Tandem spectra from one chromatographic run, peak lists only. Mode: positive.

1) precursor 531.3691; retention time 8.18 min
strong (>30%): 207.089 359.267 191.180 529.352 208.079 264.208 339.227 279.176 213.155 297.179 529.398 469.357 107.079 141.124 214.138 291.190 227.088 375.372

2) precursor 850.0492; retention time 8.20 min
strong (>30%): 807.998
medium (5-30%): 850.052 809.002 675.977 847.622 583.968 847.588 287.009 431.945 808.946 393.319 809.994
weak (<5%): 386.316 309.194 286.969 411.943 191.099 308.286

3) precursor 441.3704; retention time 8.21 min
strong (>30%): 441.365
medium (5-30%): 151.081 185.126 231.203 177.163 439.353 194.134 439.300 220.175 110.103 329.234 95.088 85.094 100.076 124.122 233.195 186.103 175.140

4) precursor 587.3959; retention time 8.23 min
strong (>30%): 306.204 587.396 277.216 295.226
medium (5-30%): 307.207 292.199 585.356 275.134 278.214 571.508 306.153 324.179 323.280 157.103 184.079 585.479 291.191 323.181

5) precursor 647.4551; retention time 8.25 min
strong (>30%): 647.454 291.191 335.186 645.451 351.227
medium (5-30%): 292.192 351.211 249.148 208.104 207.099 352.220 333.174 627.458 382.188 249.108 336.184 631.483 250.148

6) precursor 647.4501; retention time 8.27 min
strong (>30%): 647.454 291.194 351.215
medium (5-30%): 207.092 645.432 645.469 292.187 382.194 333.208 335.178 336.181 249.147 337.106 208.095 291.139 291.118 631.477 249.125

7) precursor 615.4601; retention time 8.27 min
strong (>30%): 615.454 613.456
medium (5-30%): 319.225 597.444 595.470 317.201 335.211 320.245 335.185 291.158 387.345 135.122 181.120 387.259 612.498 213.148 205.173 301.206

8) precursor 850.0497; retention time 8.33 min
strong (>30%): 808.005 850.047
medium (5-30%): 807.879 847.541 675.953 847.588 339.936 808.999 563.957 514.344 293.192 324.918 159.143 577.355 320.239 163.062 319.930 359.939

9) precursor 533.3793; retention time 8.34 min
strong (>30%): 531.379 195.101 224.203 277.203 198.147 222.174 137.101 354.160 280.257 177.120 279.218
medium (5-30%): 309.146 173.058 242.214 530.319 530.445 531.438 268.183

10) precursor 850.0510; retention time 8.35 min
strong (>30%): 808.002 850.049 807.893
medium (5-30%): 533.366 295.223 847.592 675.981 224.192 256.959 808.902 126.094 809.004 191.100 247.112 249.160 209.109 228.903 248.910

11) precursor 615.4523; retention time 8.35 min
strong (>30%): 613.451 319.223 613.380
medium (5-30%): 597.435 321.249 599.457 321.224 612.413 121.108 317.212 207.131 335.207 185.136 289.116 151.139 362.243 405.321 370.063

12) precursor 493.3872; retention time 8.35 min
strong (>30%): 493.391
medium (5-30%): 242.209 109.103 475.397 491.302 203.169 125.077 214.171 463.337 194.115 247.240 174.132 224.201 265.251 491.336 95.078 301.172 477.387

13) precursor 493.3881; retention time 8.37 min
strong (>30%): 493.386 491.378 490.378 242.207 224.201
medium (5-30%): 335.346 277.208 285.213 321.296 95.089 210.151 235.134 305.317 233.116 247.214 476.222 389.315 309.228

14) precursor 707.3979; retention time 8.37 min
strong (>30%): 707.402 175.136 705.487 365.106 157.127 117.087 233.177 351.213 451.356
medium (5-30%): 231.164 483.351 704.459 249.147 101.065 193.113 291.186 705.367 179.113

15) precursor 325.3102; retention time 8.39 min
strong (>30%): 185.156 97.102 241.223 171.138 205.202 149.128 177.167 309.173 325.306 167.152 213.183 115.079 164.140 289.202 158.105 198.221 209.188 307.254

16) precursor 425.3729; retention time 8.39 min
strong (>30%): 425.368 423.357 205.186 407.351 221.192 121.102 171.112 330.274
medium (5-30%): 189.140 329.225 110.111 95.089 213.151 231.124 162.979 207.136 135.110 195.176

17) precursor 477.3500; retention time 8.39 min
strong (>30%): 477.356
medium (5-30%): 83.086 76.048 109.089 181.043 475.365 307.286 179.068 215.186 228.137 347.317 250.178 197.120 438.348 215.086 394.253 457.326 415.361

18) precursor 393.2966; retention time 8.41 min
strong (>30%): 393.295 149.024 167.035
medium (5-30%): 279.163 113.135 391.281 150.028 119.085
weak (<5%): 109.101 157.103 151.020 168.016 103.056 227.181 391.322 241.182 148.969 205.198

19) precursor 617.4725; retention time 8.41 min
strong (>30%): 617.469 615.448 335.216
medium (5-30%): 427.350 320.223 205.159 317.205 335.146 614.438 409.348 319.233 614.480 463.289 175.099 323.163 397.162 409.291 223.083

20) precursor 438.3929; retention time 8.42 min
strong (>30%): 333.314 153.091 233.147 421.361 186.211 351.333 97.103 324.274 376.264 186.117 379.298 420.370 113.092 167.112 351.300 397.319 125.065 172.094

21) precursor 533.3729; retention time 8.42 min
strong (>30%): 531.365
medium (5-30%): 533.381 531.290 361.199 323.293 228.202 267.131 474.294 123.073 473.318 253.181 373.286 209.089 279.146 516.487 222.752 109.105 282.275

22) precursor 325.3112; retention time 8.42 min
strong (>30%): 173.132 110.077 228.098 189.162 283.244 323.305
medium (5-30%): 153.120 173.195

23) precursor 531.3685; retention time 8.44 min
strong (>30%): 473.313 531.367 361.181 305.132 474.322 249.070 362.186 417.260
medium (5-30%): 418.254 355.252 474.283 321.243 289.169 421.312 248.147 276.179 245.106 251.082

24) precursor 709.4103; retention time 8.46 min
strong (>30%): 709.411 707.392
medium (5-30%): 365.302 653.349 579.272 707.475 523.216
weak (<5%): 365.118 651.343 449.227 227.121 505.285 579.217 365.148 394.139 485.355 521.177 366.311

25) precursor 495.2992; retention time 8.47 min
strong (>30%): 213.151 337.282 323.310 227.156
medium (5-30%): 492.440 310.248 169.115 175.075 211.135 324.296 181.149 210.145 171.110 212.153 215.819 493.409 159.115 380.335

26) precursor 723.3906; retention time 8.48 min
strong (>30%): 723.392
medium (5-30%): 721.535 721.395 667.325 611.271 555.216 720.551 668.310 537.164 133.082 221.159 279.144 406.250 685.491 193.125 612.281 439.199 113.064

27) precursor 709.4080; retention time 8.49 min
strong (>30%): 709.412 707.397 707.466 707.504
medium (5-30%): 691.459 413.299 251.148 279.201 366.133 409.232 254.105 267.149 365.094 365.133 233.156 259.177 548.453 118.060

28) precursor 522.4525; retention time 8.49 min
strong (>30%): 522.447 504.423 95.083 242.215 239.134 520.361 293.214 211.146 242.196 260.172 260.191 520.318
medium (5-30%): 519.412 152.002 243.218 520.412 431.355 503.377

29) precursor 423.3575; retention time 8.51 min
strong (>30%): 265.237 405.315 180.990 421.313 381.342 179.141 275.190 136.109 407.340 191.178 244.211 271.178 217.178 237.059 310.316 167.150 283.239 341.303

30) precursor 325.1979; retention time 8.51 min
strong (>30%): 325.196
medium (5-30%): 323.298 150.139 323.154 323.335 309.198 307.205

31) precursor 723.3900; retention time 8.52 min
strong (>30%): 723.393
medium (5-30%): 667.318 720.517 611.281 115.078 721.506 439.267 481.127 611.243
weak (<5%): 465.204 305.108 175.121 521.222 273.112 279.237 109.058 376.195 409.155

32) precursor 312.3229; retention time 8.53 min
strong (>30%): 312.327
medium (5-30%): 275.191 197.101 167.068 232.146 150.130 252.216 310.314
weak (<5%): 233.183 256.743

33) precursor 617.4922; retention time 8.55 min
strong (>30%): 615.459 617.492 319.229
medium (5-30%): 335.219 599.450 336.220 320.228 159.116 445.397 259.202 586.364 289.247 320.275 118.089 409.357 135.120 351.190 173.125

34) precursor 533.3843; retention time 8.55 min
strong (>30%): 533.378
medium (5-30%): 531.377 251.133 513.369 531.443 211.174 277.232 283.151 213.108 105.066 236.162 223.084 530.408 241.163 230.083 138.090 198.071 243.213

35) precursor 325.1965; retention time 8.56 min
strong (>30%): 325.199
medium (5-30%): 123.120 127.072 137.133 291.187 323.179 279.896
weak (<5%): 279.072

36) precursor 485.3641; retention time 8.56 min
strong (>30%): 483.352 160.090
medium (5-30%): 218.141 199.149 213.142 131.889 483.279 483.439 482.381 203.119 241.177 313.224 97.109 295.277 323.297 431.400 483.171 181.110

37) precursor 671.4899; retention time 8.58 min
strong (>30%): 671.486
medium (5-30%): 393.253 669.465 351.227 95.091 231.171 153.125 196.089 208.132 264.216 95.057 532.369 510.407 298.280 417.208 137.131 185.131 428.272

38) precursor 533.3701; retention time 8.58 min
strong (>30%): 531.359 531.392 183.094 248.148 244.221 514.448 228.129 517.447 391.278 252.202
medium (5-30%): 241.246 223.133 518.351 518.433 251.182 143.113 278.224 269.210

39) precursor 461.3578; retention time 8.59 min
strong (>30%): 459.339 419.344 401.342 139.073 172.102 372.316 122.100 108.079 111.114 81.069 230.119 191.119 337.314 277.147 97.100 203.177 205.118 381.392

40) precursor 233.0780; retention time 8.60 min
strong (>30%): 233.080
medium (5-30%): 233.044 233.031
weak (<5%): 233.285

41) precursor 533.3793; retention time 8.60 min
strong (>30%): 533.378
medium (5-30%): 531.352 253.183
weak (<5%): 183.099 329.263 243.155 258.192 392.278 391.275 240.105 531.405 531.443 150.134 99.044 256.188 513.386 376.291 200.167

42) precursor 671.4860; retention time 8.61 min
strong (>30%): 671.482
medium (5-30%): 669.488 227.133 117.090 409.328 370.272 351.237 668.425 214.122 427.304 353.266 167.056 170.094 332.197 560.364 193.162 163.049 503.427

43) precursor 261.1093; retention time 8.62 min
strong (>30%): 261.106
medium (5-30%): 227.157
weak (<5%): 202.173

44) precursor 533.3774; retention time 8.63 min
strong (>30%): 531.374 531.466 391.281 289.227 531.229 323.267 95.086 183.097 278.201 516.424 239.227 149.052 294.235 215.115 207.104 400.354 249.174 125.123

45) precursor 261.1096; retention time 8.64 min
strong (>30%): 151.155 259.280

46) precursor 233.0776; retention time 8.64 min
strong (>30%): 233.075
medium (5-30%): 233.229 233.025
weak (<5%): 233.342

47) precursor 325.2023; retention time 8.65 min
strong (>30%): 325.201 308.229 317.255
medium (5-30%): 111.049 209.151 185.157 225.144 173.132 212.123 175.134 237.219

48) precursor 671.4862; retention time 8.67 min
strong (>30%): 671.492
medium (5-30%): 669.474 669.522 225.146 668.514 669.393 317.211 337.239 323.289 313.143 529.367 303.228 533.441 258.204 195.117 424.370 391.225 93.066

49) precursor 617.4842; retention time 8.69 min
strong (>30%): 615.457 614.432 335.229
medium (5-30%): 317.203 336.228 333.207 317.162 279.232 98.105 277.217 278.227 337.220 321.234 324.290 227.933 335.175 323.234 95.084

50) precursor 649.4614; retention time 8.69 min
strong (>30%): 649.464 337.105 647.482
medium (5-30%): 505.354 633.448 338.093 646.456 320.275 364.250 207.110 242.148 532.382 629.454 99.071 159.110 179.095 307.188 646.395

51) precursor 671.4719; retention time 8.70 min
strong (>30%): 671.481
medium (5-30%): 303.227 669.464 323.297 323.264 669.513 655.455 273.151 300.201 653.476 251.178 669.329 633.498 201.136 233.080 286.156 387.231 319.221

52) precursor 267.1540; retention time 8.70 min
strong (>30%): 267.157
medium (5-30%): 111.118

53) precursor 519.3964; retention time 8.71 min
strong (>30%): 519.399 95.088 319.221 238.175
medium (5-30%): 461.371 504.441 99.088 501.398 297.275 167.109 183.114 291.186 321.228 236.085 242.221 195.067 462.379 517.374

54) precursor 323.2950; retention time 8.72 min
strong (>30%): 323.293
medium (5-30%): 260.139 287.249 189.159 231.217 209.183 217.151 321.174 293.190 263.052 175.156 305.249

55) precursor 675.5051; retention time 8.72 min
strong (>30%): 673.479 672.471
medium (5-30%): 673.412 365.136 641.564 291.158 306.249 263.150 245.069 364.287 290.195 227.179 337.096 435.300 265.195 392.285 643.481 397.227

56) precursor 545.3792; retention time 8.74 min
strong (>30%): 545.385 543.405
medium (5-30%): 319.211 245.114 265.199 543.467 269.207 246.192 235.146 257.192 293.220 280.225 506.267 318.208 205.093 530.396 122.095 526.439

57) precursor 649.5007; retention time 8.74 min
strong (>30%): 649.496 337.105 647.485
medium (5-30%): 293.211 647.382 335.180 338.120 277.220 339.293 647.545 223.083 293.170 631.473 259.190 275.212 576.453 250.139 307.188

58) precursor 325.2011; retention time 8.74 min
strong (>30%): 325.196 323.295
medium (5-30%): 279.231 285.269 323.090 111.115 248.137 122.083 306.265 247.228 203.147 323.217 172.100 265.207 261.236 176.048 307.246 183.041

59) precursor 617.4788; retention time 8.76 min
strong (>30%): 617.478 615.453
medium (5-30%): 323.289 337.238 335.223 321.271 321.241 319.272 477.338 411.366 501.395 183.134 336.258 342.201 597.458 600.495
weak (<5%): 276.199 204.183

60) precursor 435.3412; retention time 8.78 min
strong (>30%): 214.075 183.097 197.081 177.132 137.056 123.071 433.376
medium (5-30%): 123.041 198.091 433.289 145.091 179.095 351.120 137.026 333.288 138.066 169.044 252.043

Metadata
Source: Homo sapiens
Mass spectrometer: maXis
Method: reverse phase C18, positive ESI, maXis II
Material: skin swab
Extract: 80% methanol
Clinical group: deceased
Treatment: decomposition of donor body outdoors
Data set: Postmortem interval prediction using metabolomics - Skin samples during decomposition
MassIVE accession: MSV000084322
